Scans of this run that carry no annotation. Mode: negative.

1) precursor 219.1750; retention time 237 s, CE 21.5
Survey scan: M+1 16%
219.1749	100.0
218.8503	1.1
219.2186	0.7
219.1304	0.7

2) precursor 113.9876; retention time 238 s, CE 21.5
68.9942	100.0
69.9976	99.6
97.9297	96.8
113.9876	22.6
58.9328	5.8

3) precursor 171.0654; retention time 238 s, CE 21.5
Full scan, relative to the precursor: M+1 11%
127.0751	100.0
171.0657	28.6
127.1114	9.8
109.0641	8.3
111.0797	7.4
121.0804	4.8

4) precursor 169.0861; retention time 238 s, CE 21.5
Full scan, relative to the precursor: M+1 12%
125.0958	100.0
169.0858	40.7
71.0487	8.3
134.8934	8.2
125.0593	7.0
97.0643	4.8
61.9525	3.2
81.0660	3.1

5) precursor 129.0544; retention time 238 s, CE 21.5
99.9243	100.0
85.0279	81.0
84.9833	35.2
129.0544	28.2
93.8651	24.0

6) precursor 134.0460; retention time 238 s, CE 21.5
116.9194	100.0
134.0460	36.5
117.9171	18.9
101.9322	5.1
117.9246	3.7
99.9242	3.2
118.8981	2.7

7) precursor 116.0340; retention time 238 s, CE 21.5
99.9243	100.0
100.9246	7.2
71.0238	4.3
71.0198	4.3

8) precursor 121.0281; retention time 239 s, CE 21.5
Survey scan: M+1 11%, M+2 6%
121.0282	100.0
94.0285	6.0
101.1405	2.5
108.9924	2.1

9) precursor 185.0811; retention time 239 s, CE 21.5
141.0910	100.0
185.0815	58.9
69.9067	54.9
156.8940	31.2
125.0958	27.1
140.8987	22.1
99.9242	12.6
123.0801	8.2
138.8894	6.3
141.9035	6.2

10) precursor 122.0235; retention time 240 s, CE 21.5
122.0236	100.0
94.0284	43.4
70.8110	34.6
70.8147	7.3
75.7512	6.5
79.1817	6.1
76.3212	5.8
70.8051	5.6

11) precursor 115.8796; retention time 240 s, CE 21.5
99.9243	100.0
70.4455	10.3
115.8768	5.8

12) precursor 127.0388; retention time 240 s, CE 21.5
70.3223	100.0
83.0486	45.5
70.3265	38.2
99.0071	21.5
92.3749	19.1
66.8502	16.1
69.8748	15.0
57.7759	14.4

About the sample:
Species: Solanum lycopersicum
Acquired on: Thermo Q Exactive Plus Orbitrap
Material: roots
Method: C30 reversed phase, negative mode
Extract: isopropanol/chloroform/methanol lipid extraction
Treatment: control (no waterlogging)
Strain: Moneymaker
Run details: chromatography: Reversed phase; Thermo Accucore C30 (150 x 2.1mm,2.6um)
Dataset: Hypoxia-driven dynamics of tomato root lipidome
